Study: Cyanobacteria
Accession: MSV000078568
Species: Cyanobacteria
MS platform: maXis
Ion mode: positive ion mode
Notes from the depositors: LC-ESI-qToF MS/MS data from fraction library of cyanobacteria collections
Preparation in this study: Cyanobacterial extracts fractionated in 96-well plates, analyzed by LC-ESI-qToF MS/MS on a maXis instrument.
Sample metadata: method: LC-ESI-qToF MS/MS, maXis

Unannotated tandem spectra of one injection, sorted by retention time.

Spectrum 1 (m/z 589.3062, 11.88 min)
587.4752 458
587.4064 567
587.3217 309
587.3058 322
586.5107 277
586.3936 999
583.4451 277
567.5215 297
534.5948 297
525.2839 754
481.3185 471
370.2664 290
271.2422 322
256.2816 348
232.9660 277
173.0760 535
166.9712 297
107.0035 297

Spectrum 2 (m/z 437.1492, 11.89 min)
435.3558 592
435.2945 999
434.2783 513
424.3166 644
423.2680 513
416.1871 697
406.2531 539
372.1694 513
365.1840 736
314.3341 513
301.9905 710
232.9812 749
195.0652 671
179.1039 658
167.0381 473
149.0182 723
146.1104 565
119.0835 683

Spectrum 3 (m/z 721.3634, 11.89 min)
719.8135 340
719.5677 446
719.5089 999
718.6149 297
718.5009 365
717.5007 395
689.4718 434
635.4485 391
591.4645 280
587.4108 289
564.4209 289
463.2712 416
425.2613 315
417.3001 348
331.2264 289
287.1991 285
226.9461 348
135.0785 442

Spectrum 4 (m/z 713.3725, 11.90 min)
711.5451 280
711.4979 240
711.4240 973
710.5801 339
709.5458 265
654.4911 413
653.4885 999
526.3813 269
525.3798 225
454.3018 229
444.7969 203
386.2984 206
375.2889 243
295.2335 206
226.9479 273
221.1266 206
177.0925 262
137.1334 221

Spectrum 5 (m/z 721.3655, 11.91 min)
719.5208 999
718.5130 175
704.4905 221
703.4861 341
659.5452 165
645.4935 183
591.4845 163
587.3998 180
561.3867 244
466.3014 234
465.2914 381
450.3662 163
385.2666 203
373.2761 201
333.2338 191
287.1981 191
177.0881 226
158.9613 198

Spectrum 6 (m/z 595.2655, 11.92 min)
593.3629 338
593.3273 382
592.9023 255
575.3927 245
562.3890 225
539.6066 264
526.2878 338
525.2866 999
373.2390 225
365.2328 250
362.9181 387
347.1597 225
329.2274 225
323.1397 235
231.1287 313
227.1409 225
226.9550 363
165.1223 260

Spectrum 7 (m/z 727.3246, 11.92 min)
725.5326 345
725.4352 327
724.5237 567
723.5120 708
711.4678 386
686.4391 545
685.4292 999
683.5234 250
669.4952 354
448.2546 350
413.3004 268
405.2463 254
363.1872 304
359.1591 694
309.9918 254
226.9534 504
203.0989 250
149.0932 377

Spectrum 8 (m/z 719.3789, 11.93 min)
717.5167 999
716.5231 860
716.4142 226
715.5164 532
703.4899 313
591.4728 294
587.4027 264
552.4414 313
466.3004 354
465.2924 962
417.3022 381
406.0100 219
392.2687 226
315.8933 260
226.9483 611
211.1307 215
177.0884 298
137.0638 237

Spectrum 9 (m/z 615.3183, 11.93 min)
613.4749 318
613.3381 999
613.2708 192
613.1710 330
612.9259 216
612.5171 416
612.4235 200
577.3822 192
562.4385 196
541.3065 200
510.3829 192
357.0598 245
269.0037 220
259.0780 241
233.0739 212
191.1047 184
189.0856 233
136.0036 179

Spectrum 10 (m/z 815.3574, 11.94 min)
813.6978 604
813.6586 747
813.5654 999
813.5271 604
813.4409 769
811.6965 516
608.8784 538
508.2812 571
364.2127 527
289.2794 516
241.1162 527
230.1305 615
216.9264 527
211.2001 538
136.1112 538
135.1140 703
130.1620 571
94.0711 516

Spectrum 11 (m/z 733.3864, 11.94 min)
731.5142 999
730.4988 291
729.4999 338
720.5305 118
669.4703 118
461.3246 118
455.2659 285
448.2509 163
446.9251 118
430.9115 167
363.1878 150
347.2447 114
311.2003 150
227.9473 122
226.9473 211
226.0796 125
195.1168 127
173.1299 116

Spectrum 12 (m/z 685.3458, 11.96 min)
683.5587 85
683.5060 143
683.4319 999
672.4944 86
671.4907 105
620.4100 85
615.2393 111
614.4819 106
575.4720 97
546.9139 80
521.3516 105
517.3245 89
287.1011 82
226.9547 108
223.0623 143
207.1657 80
153.0497 78
151.0721 89

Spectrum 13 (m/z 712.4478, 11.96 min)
710.5573 535
710.4848 339
709.5834 628
709.4975 289
708.5270 595
654.4879 421
653.4946 999
650.5212 399
649.5219 349
547.3648 295
411.3040 284
391.2484 388
259.1168 284
219.2157 284
177.0928 289
170.0908 295
163.1436 306
135.1096 295

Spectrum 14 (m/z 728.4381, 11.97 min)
726.5719 421
726.5139 391
711.4388 321
687.4478 590
671.5007 847
669.4736 724
668.4767 368
667.4636 999
649.5166 543
631.5060 438
457.2896 345
456.2791 444
364.1888 339
363.1926 917
360.1613 409
195.1171 339
167.1453 339
133.1026 345

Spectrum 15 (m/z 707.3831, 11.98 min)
705.5062 999
704.5220 509
703.5206 430
703.4952 380
687.4865 171
663.4420 189
521.3769 149
509.3552 145
485.3983 145
425.2624 115
364.1939 430
363.1927 685
279.1965 113
273.2159 115
271.1593 145
257.1080 145
231.2130 117
189.0943 117

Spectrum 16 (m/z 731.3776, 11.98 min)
729.5030 999
728.4685 721
728.0043 396
727.5366 512
727.4562 493
713.4998 228
711.4317 178
673.4955 312
672.5014 484
671.5009 524
650.5096 178
649.5156 215
455.2705 290
411.2872 237
364.1994 281
363.1880 556
300.1767 178
226.9573 446

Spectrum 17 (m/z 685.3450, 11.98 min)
683.4323 999
671.5040 167
649.5161 91
631.5007 98
618.3582 94
603.4440 117
517.3255 131
466.3431 117
345.0638 91
312.3007 96
283.1904 96
263.1976 84
260.1174 98
255.2115 87
187.1130 92
179.8256 98
139.0737 230
110.1170 92

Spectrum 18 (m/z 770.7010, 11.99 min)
768.5873 388
768.5389 409
767.5220 850
713.5067 356
707.5340 425
700.5231 367
634.8818 330
634.8669 345
498.9064 584
495.5645 377
494.5639 446
467.3456 345
447.2569 430
430.9077 330
362.9244 462
226.9477 999
180.1192 330
108.0844 324

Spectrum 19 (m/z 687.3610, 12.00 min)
685.6179 54
685.4771 999
684.5398 87
684.4378 295
683.4383 298
671.4982 151
667.4605 67
632.4999 56
622.9084 55
535.3700 81
407.2024 53
395.2525 52
271.0773 67
254.1127 51
226.9511 97
217.1232 58
176.0829 52
134.1123 57

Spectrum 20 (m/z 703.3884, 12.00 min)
701.5216 589
701.4714 645
700.5248 327
699.5250 601
687.4938 318
685.4786 364
588.4131 278
498.8964 410
430.9150 642
427.2737 635
426.2700 552
417.2691 293
363.1945 691
362.9257 256
360.1648 308
359.1591 999
226.9519 694
158.9648 472

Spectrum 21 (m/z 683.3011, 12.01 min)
681.5128 999
680.4744 659
663.5344 368
649.4989 430
647.5076 375
613.3323 361
456.2239 527
455.2191 555
425.2006 638
280.3079 361
244.2101 375
226.9473 388
201.0907 402
163.1488 354
151.0771 534
147.1112 486
139.0763 534
129.9898 437

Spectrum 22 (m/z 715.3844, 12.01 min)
713.5840 220
713.5094 999
712.5776 269
712.4928 314
712.4441 228
711.4954 226
673.4926 166
672.5091 154
647.5486 146
495.5642 157
447.8997 146
430.9050 183
429.2310 146
263.1579 151
226.9512 354
207.1515 154
163.0776 151
124.0563 168

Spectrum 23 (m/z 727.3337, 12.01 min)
725.5599 394
725.5013 736
725.4147 644
724.5224 730
723.5398 578
690.5103 414
689.5265 578
689.4908 532
685.4374 730
671.8566 401
671.5039 999
667.4711 697
441.3529 407
363.1884 861
359.1605 532
309.1473 407
226.9470 519
147.1181 500

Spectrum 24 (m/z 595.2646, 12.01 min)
593.3599 856
538.5876 999
529.7957 523
526.3007 523
525.2852 989
493.5420 476
323.2033 437
313.2823 447
303.1348 428
282.3303 457
270.2719 437
255.2863 485
210.1377 437
188.0886 437
173.0805 466
158.9658 618
156.0727 523
142.1587 495

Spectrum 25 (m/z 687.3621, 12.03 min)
685.6353 62
685.4792 999
684.4356 227
683.4320 136
634.4044 69
632.5099 82
609.3524 54
605.9042 53
554.2551 59
467.3421 59
430.9239 55
407.2194 53
349.2017 59
286.9940 56
271.0845 63
237.2123 53
226.9490 85
217.1208 55

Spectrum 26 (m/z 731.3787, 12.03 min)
729.5024 596
728.4698 999
728.0062 530
727.4604 698
690.9670 181
673.4892 200
671.5031 355
670.5060 200
669.4797 298
614.4220 174
593.4402 193
496.4029 181
478.2623 209
363.1910 479
314.2171 184
289.1885 184
226.9490 387
135.1116 200

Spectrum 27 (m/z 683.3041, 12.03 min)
681.4650 844
680.4756 456
666.9572 534
648.5108 508
647.5070 671
613.4769 465
613.3352 999
545.0372 465
455.2149 620
441.3289 500
375.2456 611
257.1451 525
219.2075 473
209.1851 456
203.1818 473
177.0923 783
139.0751 448
135.0845 439

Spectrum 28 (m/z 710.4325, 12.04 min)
708.5361 840
707.5183 999
706.5159 629
677.5798 280
664.4419 375
649.5080 375
648.5009 529
647.5043 301
632.5090 280
631.5004 523
504.5802 291
499.3683 354
413.2364 291
412.2945 275
301.1744 280
215.1258 655
207.1777 280
110.1026 291

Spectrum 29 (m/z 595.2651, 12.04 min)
593.4241 704
593.3730 484
592.5050 442
554.3676 515
526.2900 515
525.2892 999
464.5160 515
458.9418 578
451.2364 462
446.4181 442
373.2442 589
331.1363 504
294.9454 452
264.1415 504
254.2814 462
199.0844 462
173.0795 536
112.0508 504

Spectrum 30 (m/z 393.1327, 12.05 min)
391.1379 555
390.1118 541
347.0764 555
329.1274 541
323.0596 527
288.0915 500
284.2020 999
271.1535 541
228.9566 569
224.0225 624
209.0360 555
181.0179 638
158.9158 500
144.0475 610
120.9536 791

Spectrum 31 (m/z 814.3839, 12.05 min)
812.4439 454
812.3107 461
812.2646 553
811.2989 569
811.2655 484
811.0393 400
542.7495 423
541.1316 438
540.1415 999
531.1871 400
301.0143 430
299.0467 430
298.0601 415
272.1339 438
268.0094 991
226.8768 730
150.0792 615
143.0607 423

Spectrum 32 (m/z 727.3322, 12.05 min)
725.3096 285
725.2744 354
724.2664 365
723.2799 479
689.2850 365
686.2043 524
685.2134 999
671.2879 529
670.2737 354
647.2865 350
442.2223 275
363.0679 394
359.0444 724
259.1646 319
233.1327 295
226.8737 310
218.0537 285
177.0358 305

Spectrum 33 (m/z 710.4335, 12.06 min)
708.3259 784
708.2841 476
708.2360 449
707.2859 818
706.2733 630
654.2874 643
653.2786 999
645.1572 369
639.2001 409
551.1426 489
494.4040 496
428.0752 362
427.1824 402
187.0144 328
186.0607 375
185.0751 396
177.0665 396
167.0169 328

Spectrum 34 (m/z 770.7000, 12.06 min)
768.5896 223
768.3068 379
768.2405 257
767.2532 261
766.2747 291
702.6330 228
634.6560 261
566.6962 270
498.7363 413
497.1327 337
491.0169 223
461.1187 261
430.7700 552
362.8100 501
344.0585 240
317.1120 240
226.8755 999
158.9091 371

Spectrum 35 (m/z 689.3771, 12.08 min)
687.2700 999
687.1642 148
686.2589 299
686.2139 80
686.1518 88
685.2540 302
685.2136 209
621.2198 87
619.2083 129
588.2097 90
551.0967 85
540.1806 95
521.2092 93
427.1091 80
292.8694 83
266.0427 85
227.8895 97
176.0632 132

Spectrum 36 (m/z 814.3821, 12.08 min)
811.4865 400
810.2778 371
686.2592 335
608.6642 485
541.1372 549
540.1317 664
495.4375 371
469.7487 328
399.0872 507
279.0966 400
273.1429 400
268.0088 785
247.1249 321
243.8612 449
226.8783 621
164.9998 343
150.0779 999
136.0623 514

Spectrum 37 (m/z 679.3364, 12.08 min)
677.2499 272
676.5532 139
675.3066 173
614.2725 186
613.1396 146
568.1597 238
567.1581 740
457.0766 152
456.0732 581
455.0684 999
427.2119 136
377.1641 136
376.1369 220
375.1317 340
266.0999 154
211.0026 136
175.0121 152
173.0824 133

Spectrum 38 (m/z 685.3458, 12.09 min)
683.4751 152
683.2131 999
682.1636 109
676.7238 103
663.1860 103
649.3081 116
632.3067 111
615.1437 103
569.1840 118
568.2517 101
455.1771 98
420.1440 103
305.0425 101
299.1090 103
294.8509 150
203.0395 101
191.0448 122
175.0168 101

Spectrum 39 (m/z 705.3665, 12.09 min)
703.2521 999
702.2460 344
701.2977 296
701.2549 338
701.1596 210
591.2340 210
566.6951 272
498.7330 338
449.1555 293
447.1020 265
431.7670 286
430.7764 737
362.8065 320
226.8793 389
191.0454 207
158.9107 379
149.0619 196
135.0732 203

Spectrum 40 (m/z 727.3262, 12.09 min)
725.2582 630
725.1995 333
724.3616 369
724.3031 482
723.2668 323
686.2165 528
685.2048 922
681.2526 677
672.9097 297
672.2865 312
671.3759 323
671.2804 425
667.2534 430
663.2820 343
359.0493 384
270.9869 297
119.0466 999
111.0061 477

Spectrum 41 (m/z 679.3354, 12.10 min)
677.5549 138
677.5044 163
677.4517 131
676.7572 131
676.5156 124
675.5201 89
633.4810 162
613.3400 113
593.9453 89
568.3289 100
567.3412 352
456.2214 230
455.2136 999
441.2250 103
375.2495 316
301.1817 94
279.1475 92
133.1054 97

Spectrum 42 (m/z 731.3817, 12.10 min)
729.5011 928
728.4892 539
728.4761 951
728.0092 999
727.5419 511
727.4601 582
711.4960 284
683.4567 308
682.4720 331
672.5015 525
671.5046 668
597.0480 279
430.9140 317
362.9221 383
359.1606 672
289.1593 346
189.0888 388
119.0867 350

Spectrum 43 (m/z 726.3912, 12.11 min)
724.5010 151
723.5311 299
722.5299 181
722.5025 236
695.4000 148
686.4323 316
685.4510 249
682.4725 424
681.4685 648
681.2372 168
671.5082 379
667.4880 173
645.4906 156
385.2320 151
360.1693 223
359.1619 294
199.1085 191
119.0848 999

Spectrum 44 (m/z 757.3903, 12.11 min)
755.5015 281
755.4537 330
754.4938 238
753.5167 141
742.4772 150
689.5101 240
494.5618 133
486.9090 189
485.3188 288
484.3105 521
483.3081 999
470.3113 126
433.3401 121
432.9426 138
352.9005 160
287.0720 143
233.0934 119
197.9710 133

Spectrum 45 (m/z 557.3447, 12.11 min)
555.4662 305
555.4296 357
555.3070 357
554.3711 230
471.2525 202
468.1820 211
419.9298 216
407.0634 225
347.1527 281
333.1131 225
301.9108 230
301.2120 999
285.1502 220
271.1241 220
266.3098 253
265.9619 371
226.9523 249
197.9828 197

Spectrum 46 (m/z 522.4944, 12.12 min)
520.5737 887
520.3904 405
520.3376 636
519.5537 496
519.4354 559
518.5342 405
517.2574 601
480.5180 447
476.9749 426
436.9422 468
428.7950 468
393.2040 496
385.1727 468
376.3475 426
270.3112 692
254.2831 433
226.9460 999
130.1580 531

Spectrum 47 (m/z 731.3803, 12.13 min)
729.4928 747
729.4007 301
728.6271 257
728.4624 767
728.0129 574
727.4595 999
682.4726 237
671.4970 618
670.5044 237
669.4924 233
613.4160 265
430.9070 289
361.1712 333
360.1628 329
359.1588 281
339.9566 241
281.1152 253
226.9476 457

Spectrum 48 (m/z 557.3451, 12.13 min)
555.4386 743
555.3645 399
555.2955 559
554.5952 495
554.3613 631
554.3339 471
527.7606 368
521.7894 479
509.5498 519
506.3292 447
500.3606 431
333.1597 399
301.2156 999
287.0883 407
284.2969 399
279.0905 416
136.1063 463
135.0058 407

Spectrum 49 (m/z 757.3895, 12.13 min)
755.5104 515
755.4564 509
754.5989 349
689.5197 186
687.4963 340
645.4881 189
622.9047 163
495.5608 191
491.3352 152
485.3088 149
484.3096 386
483.3050 999
445.2482 160
413.1755 189
218.9247 146
179.0662 158
150.1250 155
147.1196 155

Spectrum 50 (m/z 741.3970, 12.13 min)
739.6120 376
739.5184 839
737.5831 485
737.4948 507
695.5333 593
684.4800 420
675.5042 405
673.5160 999
641.4199 362
569.4464 369
469.9200 514
431.9281 376
427.2842 376
425.3286 398
327.2347 528
227.1228 412
226.9511 586
203.1046 391

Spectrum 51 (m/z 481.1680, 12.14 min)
479.3780 243
479.2917 304
478.7845 298
478.5624 315
472.0511 215
463.1317 282
446.7838 210
442.3041 248
441.2965 999
439.3579 215
438.3407 298
396.9890 260
255.1228 226
243.9370 232
242.2834 248
228.2427 243
205.0523 265
149.0251 326

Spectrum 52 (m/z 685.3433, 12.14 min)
683.6248 73
683.5322 96
683.4376 999
683.3389 80
681.4902 95
517.2451 59
466.2758 57
451.3081 57
272.0878 78
260.2622 57
245.9394 55
237.2183 57
191.1110 60
189.0891 57
166.1337 61
158.9570 55
135.1215 63
107.0856 63

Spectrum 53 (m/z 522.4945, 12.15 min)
520.5743 999
520.4377 282
520.3330 240
519.4355 703
492.5531 219
455.2661 275
439.1576 300
330.8392 413
325.1922 176
271.3144 184
270.3137 410
242.9248 187
226.9474 229
215.0643 176
199.1264 194
144.1468 187
130.1580 314
122.0941 191

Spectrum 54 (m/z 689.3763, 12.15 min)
687.6470 87
687.4957 999
687.2180 75
686.4754 122
686.4442 130
686.1160 59
685.4765 115
573.4370 70
566.8898 60
525.2873 65
493.3730 56
311.2975 60
284.9044 59
280.1052 57
267.2095 68
226.9441 82
205.1206 62
150.1313 70

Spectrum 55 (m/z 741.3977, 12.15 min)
739.5242 264
738.5919 388
738.5151 246
737.5237 411
696.5144 292
695.4891 255
673.5144 999
469.9257 264
391.2808 274
377.2009 255
362.9256 465
331.2628 296
327.2280 401
312.2975 251
281.2719 246
265.9614 803
192.1107 242
189.0116 251

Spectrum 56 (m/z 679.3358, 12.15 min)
677.5092 999
675.5289 304
664.4616 147
663.4596 150
648.5145 203
647.5056 178
645.4800 144
609.4626 203
567.3408 441
458.4076 152
456.2132 221
455.2147 794
409.2998 147
381.2696 144
376.2532 193
375.2504 444
191.1824 152
175.1418 144

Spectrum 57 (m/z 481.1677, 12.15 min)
479.3940 315
479.2411 299
442.2931 322
441.2927 999
439.3870 315
438.3407 503
414.2479 330
414.1750 315
401.2264 362
362.9240 409
343.2775 299
339.1316 291
327.2119 299
277.0630 440
273.2146 393
268.3002 307
233.1172 330
127.1495 346

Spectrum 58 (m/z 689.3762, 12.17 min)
687.4934 999
686.9599 41
686.4710 191
685.4731 75
684.8233 44
620.9537 39
525.2990 70
393.2943 43
354.9095 48
350.9360 39
291.1921 39
277.1555 47
271.0840 54
258.1539 40
251.1148 44
226.9532 73
163.0803 44
155.1073 40

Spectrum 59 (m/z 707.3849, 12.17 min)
705.5071 999
704.4871 370
703.5181 324
703.4941 206
689.5152 157
605.4390 174
604.4422 343
603.4382 402
602.4338 157
551.3910 143
551.3302 167
537.3860 254
495.2621 244
470.3314 165
469.3217 150
451.3231 174
449.3002 440
337.1883 138

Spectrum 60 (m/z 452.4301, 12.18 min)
450.3350 563
450.2708 661
449.2934 943
425.2706 521
413.2640 999
413.1993 521
384.1926 676
379.3135 535
351.1559 619
315.1625 661
311.2221 619
301.1670 647
271.1299 661
249.1322 591
239.0911 661
215.0875 521
214.2534 619
201.0598 633

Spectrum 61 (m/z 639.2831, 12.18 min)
637.4368 679
635.4352 567
569.3099 999
567.3773 416
555.2712 400
507.2468 432
497.2742 607
410.2721 440
311.2910 440
273.1486 424
272.2450 368
263.2332 368
214.1204 448
197.9725 456
158.9948 400
158.9653 400
150.1322 368
122.0918 543

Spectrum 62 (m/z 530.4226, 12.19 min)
528.3955 549
527.8331 563
527.2664 999
487.2764 506
485.7315 506
465.5107 534
455.3151 619
451.7980 549
409.7805 703
392.3990 647
362.9237 549
311.9140 605
265.9682 731
257.0553 591
125.0580 731
107.0093 591
90.9709 563
89.0604 591

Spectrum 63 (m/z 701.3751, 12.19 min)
699.6277 101
699.5275 999
699.4547 156
699.3920 122
698.9849 125
667.5046 117
498.9011 180
450.2982 94
448.2531 195
447.2507 140
430.9121 870
427.2828 92
426.2675 306
417.2799 156
362.9242 380
226.9502 494
173.0219 111
158.9617 135

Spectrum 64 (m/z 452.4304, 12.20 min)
450.2598 943
450.1716 349
425.2670 528
419.7455 452
413.2656 999
409.2011 424
393.2197 358
385.1765 349
385.1374 490
364.8941 575
343.1411 349
258.3045 405
256.2903 462
176.0198 358
159.1154 396
135.0405 339
134.0872 434
107.0115 358

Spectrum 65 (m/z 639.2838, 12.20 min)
637.3950 731
635.4282 528
628.8881 503
569.3094 910
567.3779 406
555.2202 414
499.2973 373
411.1965 479
371.1619 373
332.2196 731
331.1723 382
287.0478 406
283.2577 649
227.1317 382
226.9508 999
179.0901 398
158.9699 439
155.0654 414

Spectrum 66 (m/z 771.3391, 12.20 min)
769.5475 577
705.5468 206
702.5149 317
701.5094 786
634.8735 314
566.8832 274
498.8953 595
494.5604 206
468.3145 198
430.9130 217
362.9202 368
307.1673 195
289.1857 209
227.9553 220
226.9504 999
175.9512 191
158.9630 198
122.0949 292

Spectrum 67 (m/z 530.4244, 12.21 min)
528.3915 450
528.3086 842
516.4171 529
499.2706 490
497.0234 411
489.2907 421
463.3457 431
443.0022 421
363.1628 490
331.1578 431
328.9239 529
227.9962 460
226.9457 999
199.1769 460
189.0835 431
173.0179 411
165.0122 421
133.0845 549

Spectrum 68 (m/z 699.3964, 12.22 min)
697.4468 194
697.4304 152
697.3589 171
696.4492 192
696.3887 348
645.2669 150
633.3369 156
566.7222 260
498.7550 196
448.1274 201
447.1257 305
430.7891 999
427.1623 162
426.1482 410
418.1437 160
362.8202 209
226.8848 446
158.9167 156

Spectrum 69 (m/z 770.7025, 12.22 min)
768.4155 190
768.3484 328
767.3171 274
707.3154 223
702.3115 244
701.3099 509
700.3317 274
699.3411 226
566.7213 244
498.7551 382
494.4208 280
447.1265 394
430.7870 214
362.8231 379
226.8850 999
190.0614 180
133.0460 180
108.0512 190

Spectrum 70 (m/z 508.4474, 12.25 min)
506.2390 651
505.4876 685
505.0283 569
476.0017 569
465.9819 616
442.0406 639
441.0603 964
434.9843 999
420.9725 767
347.1827 558
284.8454 546
284.1250 825
271.1618 546
270.1617 790
258.1345 581
256.1093 964
226.8163 581
132.0084 558

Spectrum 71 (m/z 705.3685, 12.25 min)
703.0801 999
702.0952 195
701.2418 146
701.1021 237
689.0984 154
688.0882 120
687.0911 326
647.1285 195
600.0921 108
498.5997 209
475.0430 101
449.0180 168
436.0286 117
430.6624 312
362.7131 197
245.0175 108
226.8184 297
158.8697 305

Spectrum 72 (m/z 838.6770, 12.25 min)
837.1210 145
837.0405 114
836.0239 165
772.0399 137
770.3954 147
769.0244 106
704.4481 124
701.1027 114
634.5092 149
566.5479 263
430.6585 184
418.0146 112
362.7128 194
291.0166 170
226.8160 999
175.0211 105
158.8710 122
150.0358 132

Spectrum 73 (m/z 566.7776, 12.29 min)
565.2371 127
565.0923 201
565.0008 195
564.2599 156
563.9726 106
563.5209 144
522.2452 212
510.2565 181
498.6011 135
430.6524 543
362.7056 999
336.9419 100
294.7603 506
265.8019 195
226.8149 864
183.0395 99
158.8680 332
141.8790 100

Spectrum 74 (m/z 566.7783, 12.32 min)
565.2621 135
565.0097 104
564.5797 102
564.2515 147
563.4963 102
563.0673 169
530.1943 130
522.2222 145
520.2556 118
362.6981 858
294.7519 377
282.1366 112
227.8112 145
226.8078 999
172.9693 102
171.0128 110
158.8641 306
91.0314 122
